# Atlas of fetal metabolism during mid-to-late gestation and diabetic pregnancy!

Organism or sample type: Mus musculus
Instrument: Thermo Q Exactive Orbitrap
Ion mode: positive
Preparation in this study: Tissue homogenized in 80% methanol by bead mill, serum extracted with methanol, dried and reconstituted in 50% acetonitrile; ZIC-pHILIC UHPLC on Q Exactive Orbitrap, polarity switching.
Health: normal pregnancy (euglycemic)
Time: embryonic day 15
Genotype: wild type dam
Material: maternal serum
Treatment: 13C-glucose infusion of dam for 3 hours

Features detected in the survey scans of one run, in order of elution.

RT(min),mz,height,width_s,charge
7.87,810.1206,1.8e5,12,2
7.87,175.1072,1.6e5,28,-
7.87,649.0958,1.5e5,12,-
7.87,76.0397,1.5e5,37,-
7.87,203.1133,1.4e5,28,-
7.87,88.0386,1.3e5,12,-
7.87,495.1292,1.2e5,18,-
7.87,461.1350,1.2e5,12,-
7.87,332.0925,1.1e5,19,-
7.87,256.1644,1.1e5,141,-
7.87,315.1428,9.6e4,25,-
7.87,71.7889,9.5e4,12,-
7.87,440.0802,7.4e4,28,-
7.87,371.9943,6.3e4,15,-
7.87,217.1063,5.2e4,27,-
7.92,499.0574,2.7e5,18,-
7.92,323.0546,2.1e5,18,2
7.92,645.6032,2.0e5,15,-
7.92,420.1080,2.0e5,15,-
7.92,607.1564,1.9e5,15,1
7.92,803.1328,1.6e5,9,-
7.92,330.9577,1.5e5,24,-
7.92,480.0842,1.5e5,12,-
7.92,247.0916,1.5e5,31,-
7.92,637.6145,1.3e5,19,2
7.92,78.7658,1.3e5,22,-
7.92,276.1950,1.1e5,191,-
7.92,802.6323,8.5e4,16,-
7.92,146.0433,8.1e4,25,-
7.92,313.1746,5.8e4,55,-
7.92,600.2813,5.6e4,37,-
7.92,639.1130,5.4e4,16,-
7.92,73.5244,4.1e4,15,-
7.97,102.0548,2.9e5,19,-
7.97,337.0480,2.2e5,56,-
7.97,222.0785,1.7e5,22,-
7.97,943.1839,1.2e5,19,1
7.97,490.1614,1.2e5,13,-
7.97,506.1387,1.1e5,19,-
7.97,374.1031,1.1e5,16,-
7.97,293.1379,1.0e5,28,-
7.97,164.0913,9.8e4,22,-
7.97,795.1418,5.3e4,25,-
8.02,314.9992,1.9e5,22,-
8.02,371.0740,1.2e5,40,-
8.02,314.9128,1.1e5,28,-
8.02,168.0432,1.1e5,16,-
8.02,161.0827,1.0e5,19,-
8.02,113.0709,9.5e4,22,-
8.02,497.0552,8.1e4,16,-
8.02,363.0342,7.7e4,19,-
8.02,384.1134,7.7e4,16,-
8.02,114.0550,4.5e4,34,-
8.02,258.1093,3.4e4,41,-
8.08,346.0082,2.8e5,22,-
8.08,164.0734,2.3e5,25,-
8.08,179.1125,2.2e5,22,1
8.08,177.0995,1.4e5,22,-
8.08,176.0414,1.1e5,22,-
8.08,144.0651,8.6e4,19,-
8.08,238.0915,6.1e4,16,-
8.08,158.0443,5.3e4,22,-
8.08,228.1225,5.0e4,40,-
8.08,282.1176,3.5e4,18,-
8.13,334.0813,1.8e5,53,-
8.13,351.1075,8.6e4,28,-
8.13,176.1108,7.7e4,18,-
8.13,669.0694,6.5e4,22,-
8.13,86.0603,4.2e4,72,-
8.13,468.1920,3.7e4,13,-
8.18,356.0080,2.3e5,15,-
8.18,88.1124,5.9e4,15,-
8.18,176.1299,5.9e4,15,-
8.18,685.0475,5.8e4,19,-
8.18,176.0392,5.0e4,31,-
8.18,670.0683,4.7e4,15,-
8.18,671.0666,4.1e4,15,-
8.18,132.0941,4.0e4,25,-
8.18,383.2160,3.3e4,41,-
8.18,101.0711,3.3e4,37,-
8.24,173.0205,1.8e5,22,-
8.24,360.1488,5.8e4,31,-
8.24,74.0605,3.7e4,50,-
8.28,277.1214,3.0e5,21,-
8.28,278.1249,1.9e5,21,-
8.28,292.9693,1.4e5,22,-
8.28,235.1327,1.1e5,22,-
8.28,234.9982,7.4e4,34,-
8.28,279.1280,7.3e4,18,-
8.28,504.1840,6.8e4,55,-
8.28,235.0820,6.6e4,22,-
8.28,680.0513,4.6e4,18,-
8.28,207.1586,3.5e4,31,-
8.28,102.0915,2.6e4,34,-
8.28,195.0874,2.5e4,31,-
8.33,351.0107,2.4e5,18,-
8.33,195.0421,1.5e5,21,-
8.33,212.1050,7.8e4,63,-
8.33,236.0889,7.3e4,25,-
8.33,664.0749,7.0e4,21,-
